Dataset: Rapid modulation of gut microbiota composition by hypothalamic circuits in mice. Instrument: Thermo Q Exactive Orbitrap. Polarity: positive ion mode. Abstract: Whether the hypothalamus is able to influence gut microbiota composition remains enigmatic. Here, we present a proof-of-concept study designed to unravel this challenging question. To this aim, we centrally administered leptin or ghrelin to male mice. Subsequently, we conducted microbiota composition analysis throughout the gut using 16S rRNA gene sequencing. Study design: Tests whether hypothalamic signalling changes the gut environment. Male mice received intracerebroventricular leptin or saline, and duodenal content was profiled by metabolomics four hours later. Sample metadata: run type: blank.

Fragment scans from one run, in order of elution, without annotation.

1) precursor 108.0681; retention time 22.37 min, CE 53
{50.998, 100}
{69.583, 91}
{96.576, 90}
{76.600, 88}
{51.813, 79}

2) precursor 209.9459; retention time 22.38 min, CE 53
{92.001, 100}
{104.018, 59}
{114.699, 58}
{54.185, 55}
{50.911, 47}

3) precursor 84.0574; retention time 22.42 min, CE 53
{56.050, 100}

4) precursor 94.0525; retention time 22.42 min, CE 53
{52.019, 100}
{84.640, 86}
{73.836, 70}
{52.707, 64}
{51.200, 62}

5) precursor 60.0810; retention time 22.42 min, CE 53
{60.081, 100}
{60.045, 8}

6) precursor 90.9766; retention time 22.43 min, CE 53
{73.084, 100}
{62.710, 30}
{70.366, 30}

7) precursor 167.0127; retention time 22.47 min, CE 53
{84.959, 100}
{123.138, 98}
{73.605, 96}
{50.257, 72}

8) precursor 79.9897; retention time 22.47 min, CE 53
{61.161, 100}
{68.577, 89}
{65.085, 88}
{55.728, 86}
{64.195, 85}
{63.951, 85}
{56.936, 84}
{61.889, 83}
{57.899, 81}
{70.245, 81}

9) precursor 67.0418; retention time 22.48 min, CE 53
{50.836, 100}
{52.357, 92}

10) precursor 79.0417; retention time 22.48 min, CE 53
{52.019, 100}
{63.998, 17}
{61.011, 9}
{79.042, 8}
{54.074, 6}
{62.973, 5}
{60.025, 5}
{53.189, 5}

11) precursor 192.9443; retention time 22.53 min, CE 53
{115.560, 100}
{179.513, 90}
{173.193, 87}
{68.710, 76}

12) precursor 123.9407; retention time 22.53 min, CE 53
{77.091, 100}
{115.025, 32}

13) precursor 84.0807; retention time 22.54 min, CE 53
{84.081, 100}
{79.003, 22}

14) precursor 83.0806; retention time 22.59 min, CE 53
{74.097, 100}
{56.050, 48}
{54.975, 41}

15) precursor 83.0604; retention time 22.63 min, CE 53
{75.381, 100}

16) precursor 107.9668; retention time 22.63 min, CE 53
{82.470, 100}
{53.341, 73}

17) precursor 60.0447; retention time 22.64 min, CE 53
{60.081, 100}
{60.045, 8}
{60.056, 1}

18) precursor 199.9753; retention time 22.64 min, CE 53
{87.602, 100}
{128.047, 92}
{105.944, 82}
{66.022, 79}
{52.368, 67}
{54.888, 66}

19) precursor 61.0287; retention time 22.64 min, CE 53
{61.029, 100}
{59.303, 24}

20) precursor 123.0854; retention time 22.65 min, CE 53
{123.086, 100}
{80.050, 21}
{95.060, 13}
{92.003, 9}

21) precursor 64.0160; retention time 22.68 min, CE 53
{64.018, 100}

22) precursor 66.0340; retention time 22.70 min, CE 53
{66.034, 100}
{54.925, 4}
{60.453, 4}
{57.504, 3}
{55.388, 3}

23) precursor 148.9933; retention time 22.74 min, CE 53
{107.967, 100}
{79.214, 62}
{51.302, 62}
{118.148, 60}

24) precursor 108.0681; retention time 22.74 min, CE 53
{92.001, 100}
{74.472, 84}
{100.870, 83}
{81.743, 82}
{57.715, 66}

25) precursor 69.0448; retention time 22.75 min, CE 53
{69.045, 100}
{59.122, 2}

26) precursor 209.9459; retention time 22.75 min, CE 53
{92.005, 100}
{137.599, 92}
{55.563, 82}
{87.664, 79}
{141.617, 73}
{67.599, 71}
{53.024, 68}

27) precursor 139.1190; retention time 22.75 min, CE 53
{92.110, 100}
{92.002, 49}
{77.028, 48}
{89.982, 39}
{75.032, 32}

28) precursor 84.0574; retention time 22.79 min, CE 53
{56.050, 100}
{79.990, 96}
{56.010, 84}

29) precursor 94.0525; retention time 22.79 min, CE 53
{52.019, 100}
{74.778, 63}
{52.613, 55}
{90.946, 51}
{84.327, 50}
{59.592, 48}
{59.599, 48}
{70.886, 46}
{61.607, 42}

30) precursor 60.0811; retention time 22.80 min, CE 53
{60.081, 100}
{60.045, 8}
{60.056, 1}

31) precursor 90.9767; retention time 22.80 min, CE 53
{73.084, 100}
{83.897, 54}
{63.675, 46}
{88.120, 45}
{70.593, 44}
{74.128, 42}

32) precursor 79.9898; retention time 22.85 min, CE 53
{73.704, 100}
{54.965, 93}
{63.910, 86}

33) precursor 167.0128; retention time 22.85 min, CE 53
{150.148, 100}
{86.944, 96}
{88.979, 96}
{84.960, 94}
{161.074, 89}
{71.978, 87}
{89.121, 86}
{144.069, 84}
{143.010, 83}
{65.007, 83}

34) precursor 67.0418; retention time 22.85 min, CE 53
{50.844, 100}
{51.094, 96}
{51.726, 92}

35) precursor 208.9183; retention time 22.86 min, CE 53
{84.960, 100}
{126.671, 64}
{110.351, 60}
{52.064, 49}

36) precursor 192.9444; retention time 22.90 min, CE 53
{51.237, 100}
{63.189, 85}
{72.804, 77}

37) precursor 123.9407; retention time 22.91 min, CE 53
{77.091, 100}
{92.003, 58}
{95.308, 57}
{85.328, 54}
{103.797, 45}
{86.681, 44}
{78.829, 44}

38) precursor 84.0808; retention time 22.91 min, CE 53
{84.081, 100}
{54.928, 16}

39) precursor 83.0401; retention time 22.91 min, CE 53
{66.184, 100}
{71.235, 96}
{58.016, 93}
{77.222, 89}
{61.078, 81}

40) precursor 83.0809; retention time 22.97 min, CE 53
{56.050, 100}
{74.096, 92}
{78.973, 47}
{66.933, 45}

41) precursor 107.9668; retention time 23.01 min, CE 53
{84.965, 100}
{96.623, 97}
{90.316, 93}
{91.694, 88}
{74.587, 84}

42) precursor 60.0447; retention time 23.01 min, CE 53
{60.081, 100}
{60.045, 8}
{60.056, 1}

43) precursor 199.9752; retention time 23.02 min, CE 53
{95.063, 100}
{128.242, 93}
{54.229, 85}

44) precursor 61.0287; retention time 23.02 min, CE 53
{61.029, 100}
{57.301, 18}

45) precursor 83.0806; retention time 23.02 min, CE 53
{83.060, 100}

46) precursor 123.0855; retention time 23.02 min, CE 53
{123.085, 100}
{80.050, 19}
{92.004, 9}
{53.941, 7}

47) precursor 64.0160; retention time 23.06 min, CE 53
{64.018, 100}

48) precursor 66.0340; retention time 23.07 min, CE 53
{66.034, 100}
{53.528, 3}
{58.433, 3}

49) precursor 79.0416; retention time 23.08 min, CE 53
{52.019, 100}
{63.998, 11}
{79.042, 7}
{56.469, 5}
{55.626, 5}
{56.928, 5}

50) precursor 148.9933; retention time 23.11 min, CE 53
{101.516, 100}
{139.242, 97}
{70.587, 94}
{100.565, 85}
{66.496, 79}
{78.717, 75}
{50.167, 73}
{65.769, 72}

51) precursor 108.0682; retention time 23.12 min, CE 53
{92.001, 100}
{86.692, 80}
{57.622, 64}
{54.638, 58}
{65.630, 54}
{52.314, 53}
{71.336, 51}

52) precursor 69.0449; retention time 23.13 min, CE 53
{69.045, 100}
{57.512, 2}

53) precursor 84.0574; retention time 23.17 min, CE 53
{56.050, 100}
{84.056, 79}
{68.976, 75}

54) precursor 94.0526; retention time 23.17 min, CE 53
{52.019, 100}
{53.026, 73}
{67.936, 70}
{51.983, 61}
{51.001, 51}

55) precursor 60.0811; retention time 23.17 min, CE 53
{60.081, 100}
{60.045, 10}

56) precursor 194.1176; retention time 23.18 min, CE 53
{135.044, 100}
{194.118, 90}
{107.049, 85}
{58.065, 29}
{57.049, 13}

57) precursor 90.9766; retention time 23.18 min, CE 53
{73.084, 100}
{74.260, 34}
{50.015, 31}
{57.619, 28}

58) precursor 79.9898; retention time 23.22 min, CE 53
{55.048, 100}

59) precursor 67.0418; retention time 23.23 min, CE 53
{58.629, 100}
{50.305, 85}

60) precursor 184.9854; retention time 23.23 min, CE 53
{92.003, 100}
{120.812, 98}
{65.487, 90}
{145.385, 89}
{85.229, 83}
{103.978, 80}
{62.012, 79}
{50.205, 76}

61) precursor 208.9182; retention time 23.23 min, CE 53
{84.960, 100}
{92.004, 87}
{140.004, 64}
{82.945, 51}

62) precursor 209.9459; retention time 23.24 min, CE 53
{92.002, 100}
{184.224, 98}
{74.088, 79}
{61.032, 67}

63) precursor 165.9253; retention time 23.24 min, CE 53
{132.277, 100}
{160.179, 97}
{98.647, 92}
{64.826, 83}
{78.941, 82}
{68.769, 74}
{68.113, 72}
{70.863, 71}

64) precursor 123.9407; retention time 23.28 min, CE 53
{77.091, 100}
{79.054, 90}
{71.008, 61}
{50.912, 59}

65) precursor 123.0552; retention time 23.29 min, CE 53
{123.056, 100}
{80.050, 27}

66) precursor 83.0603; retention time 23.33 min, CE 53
{83.060, 100}
{70.607, 18}

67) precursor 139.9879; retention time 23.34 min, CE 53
{96.487, 100}
{50.097, 88}
{50.482, 86}
{71.408, 85}

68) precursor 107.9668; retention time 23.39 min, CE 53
{54.906, 100}
{54.980, 100}
{88.996, 96}
{96.071, 87}
{52.078, 84}
{104.083, 84}
{65.935, 81}
{81.916, 80}
{61.027, 78}
{79.916, 74}

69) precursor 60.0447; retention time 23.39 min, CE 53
{60.081, 100}
{60.045, 8}
{60.056, 2}

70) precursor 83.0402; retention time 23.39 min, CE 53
{83.060, 100}

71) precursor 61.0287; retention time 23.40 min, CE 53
{61.029, 100}
{52.447, 31}
{56.487, 29}
{54.013, 27}

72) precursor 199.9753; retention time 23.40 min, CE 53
{92.003, 100}
{149.381, 69}
{137.587, 68}
{158.012, 64}
{89.127, 63}
{159.234, 61}
{125.054, 59}
{74.160, 55}
{68.689, 54}
{56.529, 53}

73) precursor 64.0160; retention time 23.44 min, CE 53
{64.018, 100}
{61.897, 45}

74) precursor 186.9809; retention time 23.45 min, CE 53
{90.671, 100}
{101.003, 99}
{89.880, 97}
{96.622, 95}
{73.805, 92}
{79.194, 90}

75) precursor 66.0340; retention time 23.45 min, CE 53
{66.034, 100}
{62.632, 3}

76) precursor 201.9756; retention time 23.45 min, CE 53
{159.418, 100}
{183.829, 97}
{98.307, 89}
{65.581, 83}
{96.340, 81}

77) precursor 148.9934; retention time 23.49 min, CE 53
{68.174, 100}
{87.268, 96}
{53.949, 91}
{53.954, 91}
{52.687, 85}

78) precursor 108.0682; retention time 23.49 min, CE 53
{84.144, 100}
{92.331, 94}
{92.004, 92}
{101.810, 91}
{55.287, 88}
{92.040, 82}
{103.292, 82}
{52.198, 65}

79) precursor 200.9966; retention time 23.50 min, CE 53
{59.931, 100}
{177.980, 79}
{92.005, 67}
{189.825, 67}
{186.006, 63}
{92.000, 58}

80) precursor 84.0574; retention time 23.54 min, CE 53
{56.050, 100}
{62.940, 48}

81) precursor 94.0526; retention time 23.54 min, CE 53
{52.019, 100}
{62.459, 59}
{69.102, 53}
{64.691, 52}
{70.783, 47}
{64.791, 46}

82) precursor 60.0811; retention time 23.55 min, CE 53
{60.081, 100}
{60.045, 10}
{60.056, 2}

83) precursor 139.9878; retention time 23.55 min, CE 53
{101.079, 100}
{100.076, 56}
{120.048, 26}
{63.540, 24}
{59.752, 22}
{69.755, 21}
{51.640, 20}
{61.849, 19}

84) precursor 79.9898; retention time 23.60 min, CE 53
{80.050, 100}
{80.026, 85}

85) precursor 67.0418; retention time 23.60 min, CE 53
{62.357, 100}

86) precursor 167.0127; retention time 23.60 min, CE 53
{57.935, 100}
{101.131, 78}
{92.002, 73}
{115.918, 65}

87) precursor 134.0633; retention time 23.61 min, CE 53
{134.063, 100}
{75.551, 51}
{92.003, 45}
{62.242, 41}
{102.680, 40}
{65.781, 39}
{104.239, 37}
{58.299, 35}

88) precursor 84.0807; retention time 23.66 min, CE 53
{84.081, 100}
{52.935, 23}

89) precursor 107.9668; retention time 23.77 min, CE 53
{83.244, 100}
{62.098, 97}
{96.565, 95}
{51.863, 90}
{73.656, 84}

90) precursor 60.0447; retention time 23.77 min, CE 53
{60.081, 100}
{60.045, 10}
{60.056, 1}

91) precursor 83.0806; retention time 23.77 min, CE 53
{68.733, 100}

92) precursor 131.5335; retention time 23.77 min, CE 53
{99.512, 100}
{115.445, 79}
{53.542, 74}
{54.543, 67}

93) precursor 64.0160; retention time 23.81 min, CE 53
{64.018, 100}
{61.430, 80}
{53.031, 72}

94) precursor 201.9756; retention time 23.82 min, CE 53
{152.728, 100}
{178.491, 97}
{141.318, 93}
{102.568, 90}
{68.450, 83}
{56.462, 82}
{52.023, 80}

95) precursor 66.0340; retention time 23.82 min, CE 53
{66.034, 100}
{51.196, 3}
{56.018, 3}
{55.259, 3}

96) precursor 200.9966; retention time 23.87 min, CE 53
{59.930, 100}
{92.003, 92}
{118.967, 52}
{141.153, 46}
{77.069, 39}

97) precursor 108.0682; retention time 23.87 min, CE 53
{92.001, 100}
{62.918, 43}
{60.885, 43}

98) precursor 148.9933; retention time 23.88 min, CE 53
{106.480, 100}
{51.344, 75}
{81.757, 74}

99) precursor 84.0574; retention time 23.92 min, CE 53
{84.056, 100}
{67.018, 56}

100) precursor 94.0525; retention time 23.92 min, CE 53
{56.248, 100}
{69.420, 86}
{79.581, 81}
